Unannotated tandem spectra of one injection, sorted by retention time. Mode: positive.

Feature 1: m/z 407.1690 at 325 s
MZ = { 407.1682, 405.2589, 405.2199, 341.1275, 337.2039, 324.1216, 311.6639, 288.1524, 95.0882, 85.0989 };
height = { 100, 8, 13, 7, 7, 6, 6, 7, 6, 6 };

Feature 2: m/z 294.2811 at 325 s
MZ = { 294.2798, 265.2516, 222.0509, 177.1643, 171.1109, 153.1237, 139.1142, 125.1347, 123.1192, 109.1024 };
height = { 100, 13, 11, 11, 14, 11, 11, 12, 10, 11 };

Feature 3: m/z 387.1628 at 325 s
MZ = { 385.3004, 364.1589, 341.1301, 313.1750, 286.1391, 154.9317, 136.9222, 130.0125, 125.0946, 99.0449 };
height = { 72, 51, 100, 46, 54, 77, 86, 49, 47, 52 };

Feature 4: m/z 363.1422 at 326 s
MZ = { 363.1416, 359.1485, 341.1278, 321.1536, 225.0891, 203.1328, 202.1865, 175.1462, 154.9357, 149.8633 };
height = { 90, 44, 94, 100, 37, 36, 37, 36, 35, 33 };

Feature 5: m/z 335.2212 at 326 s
MZ = { 335.2216, 333.1595, 317.2187, 266.2509, 210.1244, 195.0291, 156.1380, 120.9623, 105.0700, 91.0550 };
height = { 100, 40, 47, 36, 36, 42, 38, 36, 49, 49 };

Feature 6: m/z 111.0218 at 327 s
MZ = { 111.0191, 107.0129, 106.0167, 100.0079, 97.0264, 91.0241, 88.0239, 88.0002, 82.0280, 79.0153 };
height = { 50, 31, 30, 31, 57, 26, 100, 30, 31, 59 };

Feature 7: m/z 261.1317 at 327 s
MZ = { 261.1340, 247.0821, 243.1964, 219.0627, 203.1329, 189.0938, 189.0719, 165.1551, 159.1189, 107.0829 };
height = { 100, 13, 9, 10, 11, 7, 15, 13, 8, 9 };

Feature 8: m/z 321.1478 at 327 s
MZ = { 321.1474, 319.1357, 263.1295, 229.1291, 220.8899, 215.1071, 183.1747, 172.9382, 138.0950, 126.0536 };
height = { 100, 24, 21, 16, 19, 24, 20, 23, 23, 20 };

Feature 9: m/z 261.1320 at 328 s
MZ = { 261.1308, 255.0539, 243.1903, 221.1533, 220.9343, 204.1468, 203.1483, 169.1583, 139.0767, 99.0767 };
height = { 100, 18, 11, 24, 27, 28, 23, 36, 30, 30 };

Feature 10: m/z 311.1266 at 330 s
MZ = { 311.1252, 266.7935, 242.9854, 221.0822, 200.0950, 144.9350, 142.9397, 128.1110, 108.0841, 99.0806 };
height = { 100, 19, 20, 27, 22, 19, 28, 22, 21, 21 };

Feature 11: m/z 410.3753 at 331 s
MZ = { 410.3743, 394.3510, 393.3499, 376.3231, 371.2426, 367.1899, 350.3437, 348.3262, 338.3441, 224.1972 };
height = { 100, 12, 12, 38, 19, 12, 12, 21, 18, 12 };

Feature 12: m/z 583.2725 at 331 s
MZ = { 583.2708, 581.3627, 350.1125, 345.1773, 338.1021, 283.0938, 267.1581, 221.1176, 197.1387, 177.1113 };
height = { 100, 16, 15, 13, 14, 13, 21, 15, 14, 13 };

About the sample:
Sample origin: Homo sapiens
Mass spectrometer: maXis
Material: hand skin swab
Time: 4 months after first collection (Time2)
Extract: ethanol-water (1:1)
Method: maXis Impact, ESI positive
Data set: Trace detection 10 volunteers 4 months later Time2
